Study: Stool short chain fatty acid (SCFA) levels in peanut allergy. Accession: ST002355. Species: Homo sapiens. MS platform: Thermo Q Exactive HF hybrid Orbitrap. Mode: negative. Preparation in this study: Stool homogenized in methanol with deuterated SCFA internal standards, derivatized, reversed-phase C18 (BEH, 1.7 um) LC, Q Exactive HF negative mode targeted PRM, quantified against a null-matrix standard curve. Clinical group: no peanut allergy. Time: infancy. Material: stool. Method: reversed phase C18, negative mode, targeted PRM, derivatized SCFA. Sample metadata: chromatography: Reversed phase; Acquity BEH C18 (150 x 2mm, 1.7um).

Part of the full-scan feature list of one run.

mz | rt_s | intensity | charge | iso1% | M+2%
225.897 | 559 | 4.2e4 | - | - | -
247.001 | 559 | 4.2e4 | - | - | -
205.092 | 560 | 3.8e4 | - | - | -
299.101 | 560 | 4.2e4 | - | - | -
188.023 | 560 | 3.9e4 | - | - | -
344.111 | 560 | 4.7e4 | - | - | -
183.004 | 560 | 4.0e4 | - | - | -
151.025 | 561 | 3.8e4 | - | - | -
189.060 | 561 | 4.3e4 | - | - | -
292.132 | 561 | 3.6e4 | - | - | -
334.127 | 561 | 4.5e4 | - | - | -
161.056 | 561 | 4.2e4 | - | - | -
381.143 | 563 | 4.5e4 | - | - | -
160.087 | 563 | 4.3e4 | - | - | -
360.143 | 565 | 4.9e4 | - | - | -
261.090 | 565 | 4.0e4 | - | - | -
185.066 | 565 | 4.7e4 | - | - | -
302.126 | 565 | 4.7e4 | - | - | -
349.117 | 565 | 5.0e4 | - | - | -
301.117 | 565 | 4.8e4 | - | - | -
303.111 | 565 | 4.8e4 | - | - | -
282.128 | 565 | 4.4e4 | - | - | -
251.090 | 565 | 4.4e4 | - | - | -
350.148 | 565 | 4.3e4 | - | - | -
202.081 | 565 | 4.3e4 | - | - | -
281.090 | 567 | 4.2e4 | - | - | -
300.110 | 567 | 4.1e4 | - | - | -
176.022 | 568 | 4.5e4 | - | - | -
209.083 | 568 | 4.9e4 | - | - | -
319.106 | 568 | 4.2e4 | - | - | -
199.083 | 568 | 4.2e4 | - | - | -
239.115 | 568 | 4.1e4 | - | - | -
352.128 | 568 | 4.7e4 | - | - | -
151.025 | 568 | 4.5e4 | - | - | -
341.112 | 568 | 4.4e4 | - | - | -
213.063 | 568 | 4.1e4 | - | - | -
344.111 | 568 | 4.1e4 | - | - | -
334.127 | 569 | 4.9e4 | - | - | -
354.143 | 569 | 4.2e4 | - | - | -
310.116 | 570 | 5.0e4 | - | - | -
301.142 | 570 | 4.5e4 | - | - | -
279.121 | 570 | 4.2e4 | - | - | -
380.159 | 570 | 4.0e4 | - | - | -
175.051 | 570 | 4.7e4 | - | - | -
212.983 | 571 | 4.1e4 | - | - | -
256.103 | 571 | 4.1e4 | - | - | -
291.085 | 571 | 4.6e4 | - | - | -
211.039 | 572 | 4.1e4 | - | - | -
337.153 | 572 | 5.0e4 | - | - | -
356.148 | 572 | 4.4e4 | - | - | -
184.915 | 573 | 4.2e4 | - | - | -
151.025 | 574 | 4.7e4 | - | - | -
185.066 | 574 | 5.0e4 | - | - | -
233.155 | 574 | 4.7e4 | - | - | -
364.128 | 574 | 4.7e4 | - | - | -
161.065 | 574 | 4.3e4 | - | - | -
305.137 | 575 | 5.0e4 | - | - | -
427.101 | 576 | 3.9e4 | - | - | -
321.132 | 577 | 4.3e4 | - | - | -
188.023 | 577 | 4.9e4 | - | - | -
233.985 | 580 | 4.3e4 | - | - | -
340.153 | 580 | 4.3e4 | - | - | -
174.049 | 581 | 5.0e4 | - | - | -
156.077 | 581 | 4.3e4 | - | - | -
233.155 | 581 | 5.0e4 | - | - | -
161.011 | 581 | 5.0e4 | - | - | -
291.085 | 581 | 4.5e4 | - | - | -
213.063 | 583 | 4.5e4 | - | - | -
172.072 | 583 | 4.3e4 | - | - | -
160.087 | 584 | 4.3e4 | - | - | -
175.959 | 585 | 4.0e4 | - | - | -
229.121 | 586 | 4.4e4 | - | - | -
354.143 | 586 | 4.2e4 | - | - | -
340.127 | 586 | 4.2e4 | - | - | -
321.132 | 587 | 4.9e4 | - | - | -
326.101 | 587 | 4.8e4 | - | - | -
174.086 | 587 | 4.8e4 | - | - | -
199.083 | 587 | 4.7e4 | - | - | -
344.112 | 587 | 4.3e4 | - | - | -
202.081 | 588 | 4.8e4 | - | - | -
161.056 | 589 | 4.9e4 | - | - | -
242.116 | 589 | 4.8e4 | - | - | -
380.159 | 589 | 4.4e4 | - | - | -
201.052 | 590 | 4.4e4 | - | - | -
268.120 | 590 | 4.4e4 | - | - | -
199.083 | 591 | 5.0e4 | - | - | -
372.143 | 591 | 4.8e4 | - | - | -
392.159 | 591 | 4.8e4 | - | - | -
230.087 | 591 | 4.8e4 | - | - | -
239.094 | 591 | 4.7e4 | - | - | -
344.111 | 591 | 4.7e4 | - | - | -
268.132 | 591 | 4.5e4 | - | - | -
256.103 | 591 | 4.4e4 | - | - | -
302.126 | 592 | 4.3e4 | - | - | -
233.155 | 593 | 3.9e4 | - | - | -
301.142 | 593 | 3.8e4 | - | - | -
354.143 | 593 | 4.1e4 | - | - | -
188.067 | 593 | 4.0e4 | - | - | -
159.978 | 594 | 4.9e4 | - | - | -
326.188 | 594 | 4.4e4 | - | - | -
315.133 | 594 | 5.0e4 | - | - | -
319.106 | 594 | 4.0e4 | - | - | -
180.052 | 595 | 5.0e4 | - | - | -
262.085 | 596 | 4.9e4 | - | - | -
301.117 | 596 | 4.6e4 | - | - | -
242.116 | 598 | 5.0e4 | - | - | -
341.112 | 598 | 4.8e4 | - | - | -
343.116 | 598 | 4.4e4 | - | - | -
268.121 | 599 | 4.8e4 | - | - | -
301.142 | 599 | 4.7e4 | - | - | -
154.025 | 599 | 4.6e4 | - | - | -
306.065 | 601 | 4.4e4 | - | - | -
176.022 | 601 | 4.3e4 | - | - | -
326.188 | 601 | 4.1e4 | - | - | -
340.128 | 601 | 4.1e4 | - | - | -
323.101 | 601 | 3.9e4 | - | - | -
380.159 | 601 | 5.0e4 | - | - | -
213.063 | 601 | 4.3e4 | - | - | -
164.947 | 602 | 4.4e4 | - | - | -
151.025 | 602 | 5.0e4 | - | - | -
242.116 | 603 | 4.9e4 | - | - | -
263.126 | 603 | 4.8e4 | - | - | -
172.072 | 603 | 4.8e4 | - | - | -
233.155 | 603 | 4.3e4 | - | - | -
202.039 | 604 | 4.6e4 | - | - | -
334.117 | 604 | 5.0e4 | - | - | -
161.071 | 604 | 5.0e4 | - | - | -
180.088 | 606 | 4.8e4 | - | - | -
242.087 | 606 | 4.9e4 | - | - | -
326.188 | 607 | 4.4e4 | - | - | -
285.122 | 608 | 4.7e4 | - | - | -
308.100 | 610 | 4.9e4 | - | - | -
344.111 | 614 | 5.0e4 | - | - | -
380.159 | 614 | 4.8e4 | - | - | -
260.098 | 614 | 4.8e4 | - | - | -
396.154 | 614 | 4.6e4 | - | - | -
363.144 | 614 | 4.7e4 | - | - | -
299.101 | 616 | 4.8e4 | - | - | -
268.120 | 617 | 4.8e4 | - | - | -
268.132 | 617 | 4.4e4 | - | - | -
151.025 | 617 | 4.2e4 | - | - | -
154.025 | 618 | 5.0e4 | - | - | -
176.023 | 618 | 4.6e4 | - | - | -
159.979 | 618 | 4.4e4 | - | - | -
269.090 | 618 | 4.1e4 | - | - | -
160.975 | 620 | 5.0e4 | - | - | -
161.056 | 620 | 4.1e4 | - | - | -
367.164 | 620 | 4.9e4 | - | - | -
261.090 | 620 | 4.8e4 | - | - | -
396.154 | 623 | 4.9e4 | - | - | -
319.143 | 624 | 4.7e4 | - | - | -
299.101 | 627 | 4.7e4 | - | - | -
290.101 | 628 | 5.0e4 | - | - | -
261.090 | 628 | 4.7e4 | - | - | -
374.149 | 628 | 4.9e4 | - | - | -
360.133 | 628 | 4.3e4 | - | - | -
319.143 | 632 | 5.0e4 | - | - | -
334.127 | 632 | 5.0e4 | - | - | -
332.138 | 634 | 5.0e4 | - | - | -
166.025 | 634 | 4.4e4 | - | - | -
261.089 | 634 | 4.6e4 | - | - | -
308.100 | 637 | 4.9e4 | - | - | -
301.142 | 638 | 4.8e4 | - | - | -
172.072 | 640 | 4.9e4 | - | - | -
188.067 | 644 | 4.1e4 | - | - | -
308.101 | 645 | 5.0e4 | - | - | -
166.025 | 647 | 4.9e4 | - | - | -
261.090 | 647 | 4.9e4 | - | - | -
161.056 | 650 | 4.9e4 | - | - | -
383.159 | 651 | 4.6e4 | - | - | -
360.133 | 652 | 4.9e4 | - | - | -
167.093 | 652 | 4.9e4 | - | - | -
161.056 | 654 | 4.8e4 | - | - | -
299.101 | 655 | 4.9e4 | - | - | -
230.087 | 656 | 4.6e4 | - | - | -
